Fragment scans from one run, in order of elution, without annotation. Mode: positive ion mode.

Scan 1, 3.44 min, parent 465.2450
195.0774:30;204.0974:23;237.1231:26;266.1845:22;345.1656:20;349.1781:22
351.1042:23;379.1517:62;379.1657:21;390.1978:31;401.1315:22;422.2922:36
448.1520:43;465.2419:100

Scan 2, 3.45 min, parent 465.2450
167.0712:37;261.0963:35;266.1894:72;287.1141:100;290.1253:37;321.1444:36
356.1988:60;374.6624:41;394.2511:60;404.1528:39;405.0965:36;406.2327:60
447.1980:41;447.2530:63

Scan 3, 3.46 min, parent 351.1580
94.0696:17;149.1040:26;160.1013:16;169.9749:24;187.0816:15;207.0786:29
228.1056:14;231.1859:100;235.1438:27;246.1127:21;251.1412:20;289.2040:17
333.1859:23;333.2032:17

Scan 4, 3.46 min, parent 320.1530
79.0575:14;122.0372:16;142.0802:16;178.0863:14;188.0842:16;193.1147:13
220.0910:16;220.1073:12;221.1287:14;238.1058:100;238.1163:63;239.1155:13
279.0983:13;302.2124:12

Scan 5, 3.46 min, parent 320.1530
128.0765:12;162.1084:12;174.0891:11;192.1073:16;192.1363:15;205.1355:11
211.1585:15;220.0985:13;220.1089:20;221.0973:17;238.1077:100;239.1085:23
260.1348:12;274.1133:16

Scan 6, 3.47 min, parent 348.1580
56.9677:62;113.0977:51;117.0550:57;129.0740:51;135.0345:74;138.0392:66
157.1448:100;203.1254:60;213.0063:59;238.0772:47;240.1249:51;259.1562:79
266.1438:57;277.1126:56

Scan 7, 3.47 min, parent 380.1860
115.0449:91;120.0871:55;137.0773:88;144.0900:62;164.1076:53;209.1202:53
235.1226:58;262.0997:59;273.0364:59;280.0919:58;281.1178:54;299.1288:67
363.1440:100;380.1817:57

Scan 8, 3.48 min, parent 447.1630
129.0608:47;145.0820:47;155.0815:100;179.0302:45;236.1405:80;273.0927:53
273.1601:71;294.1250:82;308.1177:45;326.1346:44;365.1046:54;394.2513:62
430.2502:43;430.3199:70

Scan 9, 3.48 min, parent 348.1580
120.0837:51;174.1535:40;185.0700:100;205.0666:80;220.1004:51;244.1354:38
244.2443:74;253.0662:36;262.1603:43;266.0958:41;276.1086:38;287.1224:36
307.1296:41;331.1071:63

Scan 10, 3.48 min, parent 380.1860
96.0535:96;120.0770:64;120.0836:81;146.1130:57;169.1126:56;233.0988:71
248.2012:74;253.1208:56;253.1663:85;266.1802:62;293.1201:68;322.1230:100
323.1654:66;336.1808:57

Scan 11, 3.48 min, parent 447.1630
112.1154:26;127.9898:30;159.1244:64;184.0734:25;195.1138:27;197.1393:49
210.1591:49;215.0546:35;219.0415:30;256.1334:30;273.0937:100;273.1624:26
306.1391:25;331.0945:37

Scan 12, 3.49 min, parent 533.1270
98.0600:3;209.1096:3;227.0545:58;240.1401:6;244.1259:3;287.1690:6
301.0883:4;303.0961:5;329.0829:100;329.1006:23;330.0862:20;419.2115:4
500.1890:3;515.2833:3

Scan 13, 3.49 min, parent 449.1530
173.1042:62;194.1303:59;201.1708:77;228.1110:45;264.0115:52;267.1147:100
267.1257:81;292.1818:79;346.1690:51;351.1210:53;391.1106:91;391.1314:83
406.2399:49;432.2517:70

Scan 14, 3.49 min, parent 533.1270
227.0555:40;228.0526:3;228.0683:4;329.0858:100;330.0863:5;483.1335:2

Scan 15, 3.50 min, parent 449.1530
124.0800:50;184.0778:100;231.0775:39;267.1158:74;267.1333:90;267.9402:61
279.1476:50;333.1692:37;338.0937:39;353.1811:52;368.1659:35;391.1183:71
404.2267:35;439.2078:46

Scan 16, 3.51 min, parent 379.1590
120.0781:69;147.0916:86;166.0563:100;180.1123:81;187.1135:95;206.0813:83
227.1181:93;247.1572:97;250.1776:86;266.1517:80;293.0369:69;308.1905:76
362.1374:83;362.1706:69

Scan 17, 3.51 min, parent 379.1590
93.0729:72;114.0913:41;149.1208:44;181.0891:49;187.1055:100;188.0894:47
189.0667:50;192.1358:44;193.0780:42;211.0877:63;265.1573:84;276.1879:43
278.1554:43;344.2148:53

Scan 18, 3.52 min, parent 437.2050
83.0957:18;160.1139:19;263.1048:25;265.1181:18;267.1125:22;281.1491:57
287.1131:22;293.1380:23;293.1548:42;293.2021:38;326.9842:21;407.2612:25
418.2332:24;437.2020:100

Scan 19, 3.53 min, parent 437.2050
135.0473:26;167.0842:32;213.1277:29;221.1317:30;230.7907:40;255.0645:33
281.1463:49;281.1786:25;293.1470:100;308.2024:25;389.1763:33;393.1979:32
407.2724:51;420.2020:38

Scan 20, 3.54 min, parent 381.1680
98.0990:45;121.0330:82;133.0328:72;167.0760:42;208.1312:100;226.1457:59
233.0702:50;253.1468:41;253.1637:100;267.0776:45;283.1216:80;310.1290:51
345.1549:51;381.1645:46

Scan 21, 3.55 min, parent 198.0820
77.0441:31;79.0564:19;91.0553:53;93.0706:54;93.0773:37;98.1031:20
107.0852:54;115.0549:20;116.9787:55;117.0686:17;119.0563:15;135.0840:100
163.0827:17;180.1067:21

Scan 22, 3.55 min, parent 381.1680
93.0365:44;102.0586:48;108.0817:66;121.0262:97;126.0535:71;181.1385:37
208.1387:52;223.1350:37;246.1660:68;247.0863:53;253.1525:37;264.1132:37
346.1723:100;364.1964:41

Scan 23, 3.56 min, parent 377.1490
154.0959:42;155.0733:53;166.1235:46;172.1000:45;180.1000:45;200.1286:48
206.0528:50;221.1248:42;226.1408:44;247.1687:53;278.1136:100;295.1313:51
321.1929:47;360.1881:58

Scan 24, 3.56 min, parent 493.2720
141.0688:22;149.0301:21;160.1261:23;216.0736:26;222.1026:23;237.1462:22
301.0715:26;379.2771:23;390.1900:50;393.2748:31;413.4769:21;439.0502:25
476.2666:29;493.2717:100

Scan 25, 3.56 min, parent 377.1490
145.1044:49;154.0933:40;215.1911:55;247.0744:44;247.1671:45;250.2062:100
259.1254:47;261.0819:60;275.1106:74;297.1310:41;316.1437:45;332.2115:49
342.0828:44;347.1776:42

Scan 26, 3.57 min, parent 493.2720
108.0513:47;115.0857:35;130.0470:42;157.0474:37;205.1006:53;213.1306:42
215.1237:34;266.1418:37;279.0989:43;315.0916:33;394.2411:100;421.2937:54
475.2043:34;475.2433:58

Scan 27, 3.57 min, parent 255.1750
79.0559:12;95.0925:18;98.0999:33;111.0095:10;112.1087:20;112.1164:16
116.1031:10;116.1091:34;133.0685:10;157.1068:10;163.0956:11;171.1063:10
173.0916:12;174.0584:100

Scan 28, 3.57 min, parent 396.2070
100.1168:34;149.0206:100;162.0931:41;165.0976:47;207.0652:71;235.1765:59
263.0883:34;269.1820:56;274.0724:52;292.1153:96;314.1824:47;315.1706:37
365.2056:59;379.1608:41

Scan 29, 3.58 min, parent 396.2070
120.0486:12;124.0747:20;149.0289:32;184.0851:13;194.1041:12;207.0640:27
233.0492:11;240.1272:15;264.9536:22;329.2103:13;335.1959:14;337.1608:27
379.1871:15;396.2102:100

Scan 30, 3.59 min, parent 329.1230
69.0433:2;81.0766:2;114.0963:7;149.1100:14;151.1255:7;151.1316:2
167.1129:2;167.1215:2;231.1860:100;232.1877:14;249.1988:23

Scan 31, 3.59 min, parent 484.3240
114.0936:100;128.0768:12;224.1400:10;227.1763:83;228.1596:28;228.1756:10
241.1570:25;244.2046:22;340.2552:45;354.2462:22;466.3282:10;467.3239:29
467.3411:9;468.3446:11

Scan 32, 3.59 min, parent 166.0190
61.0643:7;65.0418:6;79.0565:8;84.9607:100;84.9678:19;103.0491:7
113.0374:5;122.0384:10;140.0475:9;140.0621:6;149.0250:13;149.0747:5
150.0290:7;152.0634:7

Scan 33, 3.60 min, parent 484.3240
114.0924:60;210.1478:14;227.1767:100;228.1681:11;241.1499:10;241.1613:17
244.2009:10;323.2289:11;337.2118:13;340.2618:25;354.2390:20;357.2826:18
466.2291:10;467.3235:17

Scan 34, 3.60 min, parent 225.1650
81.0693:38;83.0867:13;95.0622:29;96.0844:17;98.0980:26;98.1120:21
98.9765:14;109.0749:21;116.1071:54;125.1052:14;127.1261:54;143.1166:100
143.1235:47;207.1503:36

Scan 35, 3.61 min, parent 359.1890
100.0773:51;101.0587:16;114.0920:100;114.1018:25;130.0862:12;193.0746:15
200.1355:33;210.1248:16;214.1431:95;214.1538:14;215.1495:20;232.1055:12
300.2165:15;324.1743:15

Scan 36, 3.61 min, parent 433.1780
98.0668:38;120.0857:68;165.0990:46;170.9916:41;212.1197:100;215.0520:44
221.0589:53;257.1328:74;278.0557:38;287.1253:62;304.1393:55;310.1096:75
392.1421:52;398.2213:47

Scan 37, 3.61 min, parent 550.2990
147.0467:42;241.1601:45;267.1336:37;268.1008:40;272.1829:51;292.1625:93
314.6845:53;345.1839:43;379.1561:70;393.2486:100;394.2422:46;398.7018:39
406.2413:38;496.2079:37

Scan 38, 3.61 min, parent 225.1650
95.0594:45;99.9697:15;109.0727:21;109.0848:35;116.1054:31;124.9019:16
125.1065:26;127.1238:100;127.1338:23;138.9849:14;143.1180:75;166.0593:16
207.1554:47;209.1791:16

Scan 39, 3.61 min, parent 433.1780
195.1223:30;221.0561:54;222.0618:34;234.1108:35;235.1621:34;241.0713:37
242.1515:30;271.1118:54;317.1634:31;373.1636:28;385.1981:31;389.1893:32
396.6670:30;416.2186:100

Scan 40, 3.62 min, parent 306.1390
134.0974:23;153.0434:13;154.0348:17;164.1203:21;178.0873:17;179.1098:13
206.0822:100;206.1217:29;224.0847:36;224.1024:17;224.1246:16;226.0791:19
228.1516:13;278.1492:12

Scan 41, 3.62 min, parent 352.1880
133.9810:46;177.0755:33;180.0366:44;181.0169:33;181.0266:58;182.0103:50
228.1256:34;266.1075:36;293.0987:35;293.1732:53;293.1826:59;293.1953:100
294.1842:36;335.1966:33

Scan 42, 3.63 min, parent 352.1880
112.0741:12;133.9822:37;149.1167:16;151.0485:11;179.0428:11;181.0311:14
236.1425:20;238.1502:12;255.1615:14;271.1373:15;293.0989:12;293.1847:100
294.1890:20;317.1989:23

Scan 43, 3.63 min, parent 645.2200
98.0346:11;143.1254:14;319.1270:14;429.2085:11;463.1230:11;464.1191:16
464.2363:16;470.2512:12;483.1834:100;521.2899:12;552.7720:20;553.2133:15
572.2694:25;590.2821:14

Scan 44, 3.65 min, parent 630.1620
101.0761:26;264.0944:24;358.0958:17;419.0890:24;427.1915:16;468.1206:17
481.1366:100;482.1417:38;508.1440:45;509.1612:19;587.2294:28;587.3512:22
589.1902:33;614.2487:17

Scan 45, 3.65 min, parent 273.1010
115.0515:14;119.0897:17;131.0808:14;131.0869:22;139.1324:14;147.0571:16
167.0858:26;178.1255:24;186.0885:21;199.1065:18;210.2034:30;212.0796:24
215.1266:100;225.1624:14

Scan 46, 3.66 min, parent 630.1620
122.0552:31;310.1444:37;327.0926:21;353.0396:24;389.0546:27;419.0804:95
419.0993:65;432.1935:33;441.2330:52;481.1402:100;482.2585:29;508.1516:88
589.1588:40;612.2371:21

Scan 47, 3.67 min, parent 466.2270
159.0140:39;208.0673:41;231.0798:41;236.0694:62;288.2288:47;338.2056:63
349.1753:38;366.1646:38;381.1536:47;393.1306:44;395.2237:100;415.2745:43
426.1487:38;449.1104:56

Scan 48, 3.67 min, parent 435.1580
143.9660:49;166.0656:74;226.0436:68;240.0767:100;243.1241:56;261.0748:78
261.1304:90;261.1416:64;263.1108:67;347.0959:45;347.1198:47;350.1789:71
376.1102:56;419.2600:57

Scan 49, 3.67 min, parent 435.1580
118.0927:44;190.8871:75;223.0714:37;255.1202:50;261.1310:39;261.1407:61
268.0466:38;278.1075:47;311.1491:48;331.1353:100;350.1786:37;353.1465:81
389.1834:45;408.2249:52

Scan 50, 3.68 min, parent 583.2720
70.0665:67;241.1482:92;301.1728:43;323.2407:66;352.1172:50;390.6959:43
393.0446:43;396.0993:64;396.1111:100;435.1079:44;439.2388:49;454.2541:57
543.1273:44;543.1603:44

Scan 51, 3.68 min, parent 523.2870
145.0637:100;184.0739:56;195.1227:64;213.0374:43;213.1234:57;264.1243:47
287.0878:40;292.1652:51;295.1198:39;314.1794:62;341.1173:56;357.1706:52
362.3010:38;464.2439:41

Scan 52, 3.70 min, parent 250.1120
81.0686:10;95.0548:13;105.0435:11;105.0685:8;106.0416:7;123.0447:17
123.0878:15;133.0274:100;149.0221:12;151.0474:20;168.0994:21;168.1129:17
189.0785:8;232.2016:14

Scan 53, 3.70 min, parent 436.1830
154.0855:49;171.0780:42;173.0670:45;235.1444:48;243.1779:42;247.1183:63
288.0581:44;293.1903:78;336.2181:66;354.1347:69;375.2094:100;392.2726:41
419.2065:41;419.2735:45

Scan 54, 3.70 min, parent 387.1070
79.0582:10;149.0257:9;157.0861:7;184.1328:6;195.0300:17;195.0413:13
213.0431:100;213.1045:6;216.0489:5;226.1307:5;261.1697:7;299.0231:6
299.1771:7;314.1674:5

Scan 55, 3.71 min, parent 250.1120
83.0892:31;108.0837:15;121.0019:18;123.0883:41;123.0948:25;133.0293:100
151.0385:21;151.1330:23;153.0417:18;162.0552:17;168.1011:23;168.1120:31
195.0359:27;232.1608:15

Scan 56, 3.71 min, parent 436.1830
134.0811:37;176.1333:40;239.1161:38;245.1290:33;300.1478:79;306.1953:46
310.1752:33;330.0581:45;379.0998:36;401.1896:35;406.2509:52;419.2126:74
419.2299:32;436.1851:100

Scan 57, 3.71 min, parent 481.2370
129.0664:97;173.1307:85;207.1144:70;207.1813:66;214.0760:71;214.1609:68
228.1819:83;233.9673:100;252.1565:75;273.1109:80;289.0581:95;309.2561:76
340.2426:71;352.1149:90

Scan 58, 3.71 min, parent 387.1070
139.0101:7;183.1213:9;184.1377:7;195.0333:68;213.0439:100;213.0570:26
215.0868:6;216.1132:6;222.0346:8;301.0517:7;307.2060:8;327.1493:7
328.1137:6;329.1231:7

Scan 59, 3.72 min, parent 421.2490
187.1264:57;208.0791:80;211.1475:68;240.0645:68;247.1082:59;255.1889:100
296.1736:70;304.1926:54;309.0722:54;324.1639:52;324.1851:54;345.1657:73
363.1700:71;403.0300:54

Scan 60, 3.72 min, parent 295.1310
115.0506:19;149.0228:14;149.0286:27;151.0491:9;170.1294:9;179.0756:10
195.0347:100;197.0927:9;199.1433:10;204.1369:8;208.0715:18;213.0552:18
213.1249:16;295.1272:13

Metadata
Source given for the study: cover crops
Study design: Root exudates of about 19 cover crop species were profiled by untapped LC-MS/MS in data-dependent acquisition mode. Each species has about three replicates, alongside pooled QC and blank samples. The design supports comparing exudate profiles between species.
Preparation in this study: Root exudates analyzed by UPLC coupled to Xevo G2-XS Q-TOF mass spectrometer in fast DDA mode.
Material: root exudate
Data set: CoverCrop RootExudates LCMS/MS DDA
Repository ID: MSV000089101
